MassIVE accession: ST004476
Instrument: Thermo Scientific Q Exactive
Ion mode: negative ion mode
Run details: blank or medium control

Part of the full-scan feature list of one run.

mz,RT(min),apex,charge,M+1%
235.953,13.41,1.1e6,-,-
118.993,13.48,2.4e5,-,-
78.959,13.54,6.4e5,-,-
121.030,13.65,1.7e6,-,-
119.017,13.66,8.2e5,-,-
119.077,13.67,2.3e5,-,-
118.993,13.71,2.5e5,-,-
119.077,13.75,2.3e5,-,-
121.031,13.76,1.9e6,-,-
118.993,13.83,1.9e5,-,-
121.030,13.90,1.9e6,-,-
119.077,13.94,2.6e5,-,-
118.993,14.02,2.3e5,-,-
180.088,14.05,1.3e6,1,6
102.056,14.05,2.3e5,-,-
78.959,14.06,5.2e5,-,-
156.998,14.07,1.7e5,-,-
118.993,14.10,2.7e5,1,5
121.031,14.23,1.6e6,-,-
119.077,14.24,2.6e5,-,-
78.959,14.28,5.2e5,-,-
118.994,14.31,2.1e5,-,-
118.993,14.35,2.5e5,1,5
121.031,14.44,1.6e6,-,-
121.030,14.45,1.7e6,-,-
119.077,14.46,2.5e5,-,-
121.030,14.48,1.6e6,-,-
106.041,14.57,2.2e5,-,-
121.031,14.58,8.0e6,1,2
118.993,14.58,3.9e5,-,-
119.077,14.60,2.5e5,-,-
119.017,14.61,8.0e5,-,-
121.031,14.69,1.2e7,1,2
120.035,14.69,2.5e6,-,-
119.077,14.69,3.5e5,-,-
118.993,14.70,2.5e5,1,6
78.959,14.88,5.1e5,-,-
121.031,14.91,8.3e6,1,2
119.076,14.92,2.0e5,-,-
119.017,14.96,8.1e5,-,-
119.018,14.98,8.0e5,-,-
78.959,14.99,5.1e5,-,-
121.030,15.05,1.6e6,-,-
172.958,15.06,4.0e5,-,-
121.031,15.11,1.7e6,-,-
121.031,15.18,8.2e6,1,2
75.008,15.18,3.4e6,1,3
120.035,15.18,1.5e6,-,-
119.077,15.18,4.9e5,-,-
98.025,15.18,3.5e5,-,-
92.011,15.18,2.0e5,-,-
119.018,15.21,7.7e5,-,-
121.031,15.26,6.0e6,-,-
119.077,15.33,1.9e5,-,-
121.030,15.36,1.9e6,-,-
278.000,15.36,2.4e5,-,-
123.902,15.41,3.7e5,-,-
119.017,15.45,6.2e5,-,-
217.003,15.47,8.2e5,1,6
118.993,15.47,4.2e5,-,-
119.076,15.50,5.5e5,1,5
133.014,15.52,6.8e5,1,5
118.993,15.52,4.9e5,-,-
147.030,15.52,4.0e5,1,5
178.973,15.53,4.8e5,-,-
191.020,15.54,4.0e6,1,7
88.988,15.54,6.0e5,-,-
119.077,15.54,4.1e5,-,-
111.009,15.54,2.3e5,-,-
96.960,15.56,6.5e5,-,-
216.928,15.56,5.1e5,-,-
314.905,15.56,3.4e5,-,-
196.895,15.57,2.0e6,-,-
197.895,15.57,2.1e5,1,18
119.035,15.58,8.1e7,1,5
75.008,15.58,3.6e6,1,2
156.991,15.58,9.8e5,1,3
103.040,15.58,8.1e5,1,4
87.009,15.58,6.0e5,-,-
98.025,15.58,4.8e5,-,-
92.011,15.58,3.3e5,-,-
116.035,15.58,2.6e5,-,-
117.056,15.58,1.9e5,-,-
130.051,15.58,1.9e5,-,-
105.019,15.58,1.8e5,-,-
96.970,15.59,2.6e7,1,0
78.959,15.59,3.6e6,-,-
194.946,15.60,2.1e6,-,-
292.923,15.60,8.8e5,-,-
176.936,15.60,7.1e5,-,-
412.882,15.60,2.7e5,-,-
334.879,15.60,2.1e5,-,-
390.900,15.60,2.0e5,-,-
134.895,15.61,3.1e5,-,-
145.050,15.61,2.3e5,-,-
119.076,15.62,4.7e5,-,-
117.019,15.62,3.8e5,1,6
88.004,15.63,2.2e5,-,-
97.000,15.65,2.4e5,-,-
96.960,15.66,3.4e5,-,-
119.018,15.68,6.7e5,-,-
254.913,15.70,7.5e5,-,-
118.993,15.71,4.4e5,-,-
181.091,15.75,1.9e5,-,-
389.291,15.75,1.8e5,-,-
159.965,15.81,4.7e5,-,-
118.993,15.81,3.1e5,-,-
96.960,15.82,5.2e5,-,-
96.960,15.85,5.2e5,-,-
119.076,15.86,2.4e5,-,-
128.035,15.88,3.5e5,1,6
119.017,15.92,9.5e5,-,-
118.993,15.92,4.1e5,-,-
121.031,15.94,4.9e6,-,-
116.072,15.95,1.5e6,1,6
102.056,15.96,3.9e5,-,-
145.051,15.96,2.3e5,-,-
96.960,15.99,6.4e5,-,-
119.017,16.00,9.7e5,-,-
156.998,16.03,2.8e5,-,-
130.087,16.05,3.2e6,1,6
118.993,16.05,3.9e5,-,-
96.960,16.06,6.7e5,-,-
74.024,16.06,4.6e5,-,-
118.051,16.06,3.4e5,-,-
164.072,16.06,3.2e5,-,-
106.041,16.06,2.9e5,-,-
274.872,16.06,2.8e5,-,-
314.880,16.08,2.1e5,-,-
96.960,16.09,6.1e5,-,-
119.077,16.09,3.6e5,-,-
118.993,16.13,2.8e5,-,-
121.031,16.24,4.8e6,-,-
119.077,16.24,5.4e5,1,5
118.051,16.27,2.2e5,-,-
121.031,16.33,2.2e7,1,2
120.035,16.33,4.8e6,-,-
180.088,16.33,3.2e6,1,6
124.040,16.33,5.5e5,-,-
118.993,16.33,5.3e5,1,5
161.045,16.33,2.2e5,-,-
92.011,16.33,1.8e5,-,-
121.031,16.37,4.3e6,-,-
118.993,16.37,4.0e5,-,-
96.960,16.39,6.7e5,-,-
180.088,16.40,3.3e6,1,6
156.998,16.40,2.6e5,-,-
121.031,16.44,1.4e7,1,2
120.035,16.44,2.8e6,-,-
119.077,16.44,4.8e5,-,-
174.947,16.48,1.5e6,-,-
119.077,16.50,5.4e5,-,-
121.031,16.51,1.5e7,1,2
120.035,16.51,3.3e6,-,-
119.018,16.51,8.5e5,-,-
156.998,16.54,2.7e5,-,-
234.913,16.55,2.4e5,-,-
389.291,16.55,2.0e5,1,19
135.045,16.55,2.0e5,-,-
108.046,16.55,1.8e5,-,-
96.960,16.56,6.7e5,-,-
118.993,16.57,4.8e5,-,-
121.031,16.58,1.1e7,-,-
119.017,16.69,9.8e5,-,-
130.087,16.73,1.8e6,1,6
118.993,16.73,4.3e5,-,-
119.076,16.73,2.6e5,-,-
119.017,16.77,9.8e5,-,-
119.018,16.82,8.1e5,-,-
121.031,16.83,5.2e6,-,-
116.072,16.83,9.3e5,-,-
118.993,16.83,5.5e5,1,4
181.091,16.83,2.1e5,-,-
162.077,16.85,8.3e5,1,6
148.061,16.85,4.6e5,1,7
146.063,16.85,1.9e5,-,-
119.077,16.86,4.3e5,-,-
119.017,16.90,9.4e5,-,-
121.031,16.94,3.5e6,-,-
119.018,16.95,7.8e5,-,-
118.993,16.95,4.0e5,-,-
180.088,16.98,2.9e6,-,-
119.018,17.01,8.9e5,-,-
96.960,17.02,6.4e5,-,-
252.924,17.02,5.3e5,-,-
121.031,17.04,5.2e6,-,-
119.077,17.06,3.9e5,-,-
119.076,17.09,3.8e5,-,-
119.077,17.11,3.3e5,1,11
121.031,17.12,1.8e7,1,2
120.035,17.12,3.9e6,-,-
92.011,17.12,1.8e5,-,-
119.018,17.13,7.4e5,-,-
119.077,17.13,5.9e5,1,6
119.017,17.15,9.2e5,-,-
119.076,17.16,3.5e5,-,-
118.993,17.19,5.2e5,-,-
121.031,17.23,6.6e6,-,-
121.030,17.26,1.5e6,-,-
195.906,17.26,5.2e5,-,-
194.906,17.27,3.1e6,-,-
192.911,17.27,1.8e5,-,-
119.076,17.28,3.3e5,-,-
121.031,17.29,9.9e6,1,4
180.088,17.29,3.7e6,1,7
151.061,17.29,2.0e6,1,6
94.030,17.29,7.4e5,-,-
124.040,17.29,6.7e5,-,-
108.046,17.29,4.9e5,-,-
135.045,17.29,4.8e5,1,7
109.041,17.29,4.7e5,-,-
151.088,17.29,3.8e5,-,-
123.056,17.29,3.7e5,-,-
222.098,17.29,2.8e5,-,-
111.056,17.29,2.6e5,-,-
169.098,17.29,2.3e5,-,-
153.103,17.29,2.3e5,-,-
132.057,17.29,2.2e5,-,-
150.056,17.29,2.0e5,-,-
97.041,17.29,2.0e5,-,-
144.045,17.29,2.0e5,-,-
139.088,17.29,1.8e5,-,-
121.031,17.31,2.1e7,1,2
120.035,17.31,4.4e6,-,-
119.077,17.31,6.3e5,-,-
92.011,17.31,2.0e5,-,-
119.077,17.33,4.8e5,-,-
272.883,17.34,5.8e5,-,-
96.960,17.35,6.1e5,-,-
118.993,17.37,2.7e5,-,-
121.031,17.38,1.2e7,-,-
118.993,17.38,5.0e5,-,-
121.030,17.43,1.5e6,-,-
118.993,17.45,3.7e5,-,-
121.031,17.47,3.9e6,-,-
121.031,17.52,4.2e6,-,-
118.993,17.52,4.5e5,-,-
119.076,17.52,3.4e5,-,-
78.959,17.55,1.3e6,-,-
121.031,17.57,1.3e7,1,2
134.047,17.57,4.1e6,1,5
119.018,17.57,7.6e5,-,-
118.993,17.60,2.5e5,-,-
121.031,17.61,1.3e7,-,-
75.008,17.61,2.7e6,1,2
120.035,17.61,2.6e6,-,-
119.077,17.61,6.4e5,1,5
92.011,17.61,1.8e5,-,-
130.087,17.68,1.8e6,1,6
116.072,17.68,1.1e6,-,-
111.020,17.68,4.8e5,-,-
118.993,17.68,4.8e5,-,-
88.040,17.68,1.8e5,-,-
121.031,17.69,1.2e7,1,2
119.018,17.69,8.9e5,-,-
236.953,17.74,3.1e5,-,-
235.953,17.78,1.9e6,-,-
313.931,17.78,1.7e5,-,-
121.031,17.85,1.4e7,1,2
120.035,17.85,3.0e6,1,1
119.077,17.85,5.5e5,1,5
98.967,17.85,1.7e5,-,-
232.979,17.90,1.8e5,-,-
172.958,17.91,1.0e6,-,-
154.947,17.91,2.3e5,-,-
95.980,17.92,4.0e5,-,-
119.076,17.92,2.9e5,-,-
166.984,17.94,2.8e5,-,-
196.994,17.99,2.3e5,-,-
118.993,18.04,2.8e5,-,-
118.993,18.11,2.1e5,-,-
157.976,18.12,2.3e5,-,-
278.000,18.13,2.3e5,-,-
96.977,18.14,2.7e5,-,-
94.981,18.15,7.0e6,-,-
76.970,18.17,2.8e5,-,-
105.989,18.34,5.4e6,-,-
106.041,18.37,2.3e5,-,-
85.999,18.41,3.1e6,-,-
118.993,18.49,2.1e5,-,-
116.929,18.53,1.4e6,-,-
161.913,18.55,2.5e5,-,-
134.895,18.55,2.4e5,-,-
158.939,18.58,1.9e5,-,-
119.077,18.68,1.9e5,-,-
160.935,18.72,2.3e5,-,-
106.041,18.85,3.0e5,-,-
106.041,19.26,3.1e5,-,-
119.076,19.89,1.7e5,-,-
